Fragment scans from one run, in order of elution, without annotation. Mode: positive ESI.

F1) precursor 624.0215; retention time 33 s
622.029 / 100
558.016 / 6
541.008 / 3
540.006 / 12
477.990 / 5
475.992 / 3
455.991 / 2
415.980 / 3
413.982 / 2
393.974 / 3

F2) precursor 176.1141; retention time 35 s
157.968 / 6
148.088 / 6
147.086 / 13
146.089 / 8
145.073 / 8
143.066 / 4
133.071 / 10
132.840 / 4
132.068 / 7
131.061 / 100
121.068 / 4
120.944 / 6
119.057 / 5
114.953 / 8
104.047 / 10
86.958 / 10
74.084 / 7
65.028 / 7
62.012 / 5
45.052 / 6

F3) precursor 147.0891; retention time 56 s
147.092 / 23
134.053 / 2
133.152 / 3
133.074 / 16
132.068 / 100
131.061 / 43
122.988 / 2
120.062 / 3
119.060 / 12
107.052 / 2
92.048 / 3
91.039 / 2
88.072 / 3
52.026 / 3

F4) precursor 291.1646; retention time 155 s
289.214 / 10
273.158 / 48
256.159 / 24
255.151 / 100
216.072 / 12
214.141 / 11
213.140 / 18
211.127 / 14
201.913 / 14
198.102 / 13
197.106 / 28
183.091 / 12
182.080 / 23
171.100 / 11
145.073 / 18
134.078 / 11
133.073 / 23
132.067 / 32
131.059 / 19
123.080 / 17
119.092 / 12
97.064 / 13

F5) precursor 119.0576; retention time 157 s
119.060 / 100
105.024 / 12
94.055 / 9
93.051 / 12
92.050 / 22

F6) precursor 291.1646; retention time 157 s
274.159 / 21
273.163 / 64
256.151 / 17
255.150 / 100
213.140 / 19
211.128 / 9
203.118 / 11
198.118 / 13
197.108 / 18
185.104 / 9
182.086 / 14
181.075 / 8
173.111 / 9
170.085 / 15
146.084 / 13
145.075 / 12
141.969 / 8
141.091 / 10
133.080 / 17
132.069 / 16
131.060 / 13
123.080 / 11

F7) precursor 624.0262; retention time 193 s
622.029 / 100
558.016 / 4
540.005 / 13
477.987 / 5
475.993 / 4
415.976 / 3
413.976 / 2
393.973 / 3
331.955 / 3

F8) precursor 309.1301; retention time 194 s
307.115 / 8
294.103 / 8
291.112 / 8
288.700 / 7
264.142 / 8
262.116 / 7
249.117 / 9
248.111 / 12
243.149 / 8
237.113 / 15
236.105 / 100
235.102 / 7
232.190 / 7
231.143 / 9
228.941 / 6
221.083 / 12
211.096 / 8
210.110 / 7
196.103 / 10
167.109 / 7
140.893 / 9
132.067 / 10

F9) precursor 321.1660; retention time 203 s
304.156 / 33
303.165 / 100
293.176 / 37
292.166 / 34
291.160 / 45
287.131 / 33
285.160 / 37
238.127 / 30
218.088 / 26
209.934 / 32
201.105 / 27
200.162 / 34
200.121 / 74
197.839 / 29
187.187 / 27
187.118 / 41
185.112 / 41
185.014 / 33
173.111 / 27
169.092 / 28
157.057 / 28
107.060 / 33

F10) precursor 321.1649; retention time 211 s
304.162 / 11
303.158 / 21
301.187 / 5
293.171 / 6
292.162 / 19
291.161 / 100
288.150 / 5
275.136 / 5
274.123 / 8
270.276 / 6
259.132 / 5
256.184 / 8
248.104 / 25
247.098 / 11
235.099 / 8
234.088 / 8
224.230 / 6
219.078 / 5
196.088 / 7
159.050 / 6
126.053 / 6
93.058 / 5

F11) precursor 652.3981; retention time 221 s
636.391 / 8
635.380 / 14
624.035 / 5
623.034 / 19
622.150 / 8
622.028 / 100
621.174 / 6
618.510 / 5
540.011 / 29
495.990 / 5
463.923 / 6
453.925 / 7
415.954 / 6
414.965 / 6
373.960 / 6
373.084 / 7
369.975 / 6
364.800 / 6
268.999 / 6
207.108 / 7
133.084 / 14
129.988 / 8

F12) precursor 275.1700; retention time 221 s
260.169 / 4
259.172 / 5
258.168 / 29
257.238 / 4
257.167 / 100
256.149 / 4
230.177 / 7
229.171 / 48
227.159 / 4
213.095 / 4
209.122 / 4
161.105 / 4
159.090 / 5
158.084 / 5
157.074 / 7
146.075 / 5
145.077 / 23
141.092 / 5
132.069 / 46
131.064 / 10
120.062 / 5
66.076 / 5

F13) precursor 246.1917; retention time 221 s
229.170 / 12
199.122 / 11
191.082 / 11
176.917 / 9
171.094 / 12
163.113 / 9
161.103 / 10
155.053 / 8
145.105 / 12
145.074 / 10
135.082 / 9
134.076 / 13
133.076 / 100
132.064 / 11
131.061 / 9
130.990 / 11
123.075 / 11
122.069 / 8
114.126 / 9
102.964 / 8
92.044 / 10
80.931 / 9

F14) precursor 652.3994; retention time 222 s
646.682 / 5
624.040 / 7
623.035 / 34
622.030 / 100
621.917 / 5
558.014 / 19
539.997 / 8
534.725 / 6
510.789 / 6
510.237 / 5
494.004 / 5
475.988 / 9
435.931 / 5
415.963 / 5
393.001 / 6
342.894 / 5
336.954 / 5
304.927 / 5
291.933 / 6
290.941 / 6
270.974 / 6
149.945 / 5

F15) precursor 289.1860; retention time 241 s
274.225 / 6
272.188 / 27
271.221 / 7
271.180 / 100
248.110 / 12
244.195 / 9
243.186 / 35
229.183 / 6
227.148 / 7
174.905 / 6
172.094 / 6
171.091 / 6
159.100 / 7
158.083 / 7
146.077 / 11
145.080 / 24
133.067 / 6
132.069 / 39
131.057 / 13
127.109 / 6
119.999 / 7
111.043 / 6

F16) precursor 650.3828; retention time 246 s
623.044 / 11
622.026 / 100
616.854 / 7
558.011 / 6
539.996 / 12
533.828 / 7
531.795 / 6
527.060 / 6
476.839 / 8
476.032 / 6
455.986 / 9
444.778 / 6
356.845 / 7
309.052 / 6
304.976 / 7
262.969 / 6
243.121 / 7
223.088 / 7
195.119 / 6
182.956 / 8
177.110 / 7
133.085 / 6

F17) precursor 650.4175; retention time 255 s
633.861 / 10
623.035 / 17
622.205 / 8
622.030 / 100
569.764 / 8
566.423 / 11
559.003 / 9
557.988 / 8
545.312 / 11
539.999 / 11
477.973 / 10
456.878 / 9
382.904 / 8
347.942 / 9
343.358 / 9
329.953 / 8
306.969 / 11
287.027 / 11
186.997 / 9
186.964 / 8
177.113 / 10
103.077 / 8

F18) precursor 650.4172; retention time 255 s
626.035 / 6
623.018 / 11
622.026 / 100
604.369 / 6
558.013 / 8
539.998 / 10
521.800 / 7
430.229 / 6
422.890 / 6
402.842 / 7
365.910 / 7
348.851 / 7
342.945 / 7
312.970 / 8
262.980 / 6
250.906 / 6
214.974 / 7
208.037 / 7
147.107 / 7
124.078 / 9
104.081 / 8
103.075 / 6

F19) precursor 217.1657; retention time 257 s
200.142 / 4
199.765 / 5
173.103 / 5
161.108 / 5
158.123 / 5
146.082 / 13
145.076 / 20
143.066 / 4
142.962 / 6
141.094 / 4
133.073 / 7
132.965 / 5
132.069 / 100
131.060 / 13
121.102 / 4
119.059 / 17
118.064 / 4
104.955 / 5
104.051 / 4
98.972 / 4
92.003 / 5
83.883 / 6

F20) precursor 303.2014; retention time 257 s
287.210 / 6
286.205 / 7
285.197 / 100
284.885 / 6
271.736 / 8
270.164 / 6
270.076 / 9
267.203 / 9
257.201 / 24
247.992 / 7
243.186 / 8
171.089 / 7
158.094 / 7
147.095 / 6
146.083 / 6
145.078 / 15
142.064 / 6
133.830 / 7
132.066 / 12
131.065 / 6
130.090 / 7
92.058 / 7

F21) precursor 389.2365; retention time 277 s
372.229 / 40
371.273 / 23
371.235 / 41
371.120 / 29
343.914 / 24
327.286 / 28
327.253 / 22
309.227 / 22
269.158 / 22
268.930 / 22
266.042 / 24
262.202 / 26
261.200 / 56
250.934 / 23
243.190 / 100
243.047 / 27
177.110 / 23
145.076 / 22
135.108 / 28
131.055 / 24
124.105 / 21
103.057 / 25

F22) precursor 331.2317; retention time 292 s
329.257 / 12
314.231 / 29
313.229 / 100
311.150 / 16
289.921 / 13
288.173 / 13
286.226 / 13
285.237 / 27
249.789 / 12
245.169 / 13
237.149 / 13
229.176 / 12
198.996 / 13
197.115 / 12
191.117 / 13
186.111 / 13
176.849 / 15
150.062 / 13
149.070 / 15
145.075 / 37
132.068 / 37
116.078 / 12

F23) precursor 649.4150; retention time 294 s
623.042 / 13
622.133 / 12
622.026 / 100
540.014 / 30
522.884 / 10
487.102 / 10
455.968 / 11
447.836 / 10
428.811 / 10
421.786 / 11
419.193 / 10
411.872 / 10
394.887 / 10
304.896 / 11
243.081 / 12
221.135 / 10
202.074 / 10
177.116 / 11
172.983 / 10
147.098 / 12
133.083 / 13
104.986 / 11

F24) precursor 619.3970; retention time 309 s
558.016 / 46
541.003 / 16
540.002 / 100
477.988 / 41
475.989 / 16
457.976 / 14
455.989 / 14
415.972 / 15
414.969 / 10
413.984 / 13
393.972 / 18
373.978 / 11
353.963 / 17
352.942 / 11
351.956 / 10
349.960 / 9
331.952 / 15
309.947 / 10
292.925 / 12
274.927 / 8
269.938 / 13
125.988 / 8

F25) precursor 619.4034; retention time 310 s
559.034 / 12
558.014 / 25
541.014 / 11
540.006 / 100
478.986 / 8
477.988 / 30
475.995 / 18
457.991 / 9
455.988 / 27
415.973 / 21
413.978 / 12
393.970 / 24
370.953 / 8
353.954 / 12
351.962 / 10
349.964 / 12
333.954 / 7
331.957 / 18
329.960 / 8
289.944 / 12
245.939 / 8
158.859 / 7

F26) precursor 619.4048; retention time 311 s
559.016 / 11
558.017 / 52
541.011 / 12
540.004 / 100
519.999 / 10
477.990 / 71
475.994 / 33
457.981 / 15
455.992 / 24
415.974 / 14
413.972 / 14
393.975 / 30
353.954 / 17
352.942 / 12
351.966 / 10
333.955 / 28
332.953 / 10
331.958 / 24
309.948 / 12
291.936 / 13
229.924 / 10
125.988 / 11

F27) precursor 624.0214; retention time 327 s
622.028 / 100
558.019 / 4
541.007 / 3
540.007 / 13
477.991 / 7
475.990 / 4
455.988 / 6
415.972 / 2
413.976 / 3
393.969 / 4
331.955 / 2
269.938 / 2

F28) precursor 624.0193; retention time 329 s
622.029 / 100
558.019 / 5
541.007 / 2
540.008 / 10
478.994 / 2
477.987 / 7
475.997 / 3
415.969 / 2
393.970 / 3

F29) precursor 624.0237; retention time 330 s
624.033 / 3
622.029 / 100
558.015 / 4
540.995 / 3
540.006 / 16
477.991 / 11
475.991 / 5
455.992 / 4
415.974 / 5
413.975 / 4
393.974 / 5
391.970 / 2
291.944 / 2
289.946 / 2

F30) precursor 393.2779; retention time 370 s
377.325 / 5
377.265 / 31
376.261 / 100
374.233 / 5
303.188 / 7
302.186 / 18
294.194 / 6
293.199 / 11
292.202 / 17
274.210 / 5
271.909 / 6
244.973 / 5
219.111 / 12
218.129 / 12
210.102 / 8
209.129 / 7
208.150 / 5
191.126 / 5
149.021 / 5
147.131 / 6
142.940 / 5
69.978 / 6

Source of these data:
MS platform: impact
Method: injection 20 uL
Material: sea surface water
Extract: C18 solid-phase filter
Study: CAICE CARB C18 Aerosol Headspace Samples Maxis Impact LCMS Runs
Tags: CAICE
Accession: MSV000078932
